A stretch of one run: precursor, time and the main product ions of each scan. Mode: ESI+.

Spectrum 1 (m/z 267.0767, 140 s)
above 25% of base peak	100.933 101.058 106.011 110.956 117.993 118.016 119.034 119.047 136.060 145.991 147.038 152.051 152.871 174.877 176.052 181.095 195.061 219.183

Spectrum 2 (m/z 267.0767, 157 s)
above 25% of base peak	107.045 107.059 108.008 109.040 114.037 124.034 125.068 133.064 136.057 142.970 149.986 153.063 166.952 167.963 169.970 176.055 179.064 221.124

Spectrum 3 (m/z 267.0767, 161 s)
above 25% of base peak	100.933 107.050 109.023 114.042 122.041 123.088 134.040 135.825 150.980 157.024 166.909 169.032
5-25%	106.028 138.040 184.070 191.015 220.994 258.807

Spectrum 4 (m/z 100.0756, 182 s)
above 25% of base peak	100.075

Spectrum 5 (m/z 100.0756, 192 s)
above 25% of base peak	100.075
5-25%	100.287

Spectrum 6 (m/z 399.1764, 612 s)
above 25% of base peak	106.062 107.084 120.078 138.091 142.075 181.137 184.941 187.004 202.013 210.101 212.108 213.078 227.090 232.068 274.866 295.087 306.993 307.123

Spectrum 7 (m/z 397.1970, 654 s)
above 25% of base peak	112.073 112.087 124.055 146.093 163.053 174.069 181.074 191.069 200.988 203.977 205.139 229.130 252.072 254.127 278.109 332.037 333.157 355.232

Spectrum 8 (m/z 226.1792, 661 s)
above 25% of base peak	105.067 109.988 110.975 124.020 125.095 128.062 137.028 138.911 139.007 147.010 155.013 159.044
5-25%	111.077 121.097 128.984 148.020 178.029 196.103

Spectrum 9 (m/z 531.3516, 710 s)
above 25% of base peak	235.119 531.354
5-25%	110.071 112.111 127.111 207.124
below 5%	120.080 157.084 162.103 166.061 177.160 197.197 225.194 406.295 462.288 513.341

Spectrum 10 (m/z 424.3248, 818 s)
above 25% of base peak	115.076 126.951 136.073 196.120 206.063
5-25%	134.118 137.978 150.050 157.120 158.037 170.052 208.030 211.182 213.088 223.172 236.119 312.069 366.144

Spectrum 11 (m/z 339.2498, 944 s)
above 25% of base peak	107.084 120.075 123.081 169.141 178.075 225.094 249.127
5-25%	108.080 163.109 182.084 187.108 201.088 235.109 278.244 282.115 324.160
below 5%	120.115 204.109

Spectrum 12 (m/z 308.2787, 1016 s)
above 25% of base peak	107.083 111.022 120.086 129.065 130.063 132.080 155.037 161.847 164.106 192.139 206.148 208.108 245.184 262.205 267.148
5-25%	240.781 272.234 304.980

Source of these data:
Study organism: Environmental
Instrument: Agilent 6545 LC/Q-TOF
Medium: GAM medium
Treatment: Methylprednisolone
Project: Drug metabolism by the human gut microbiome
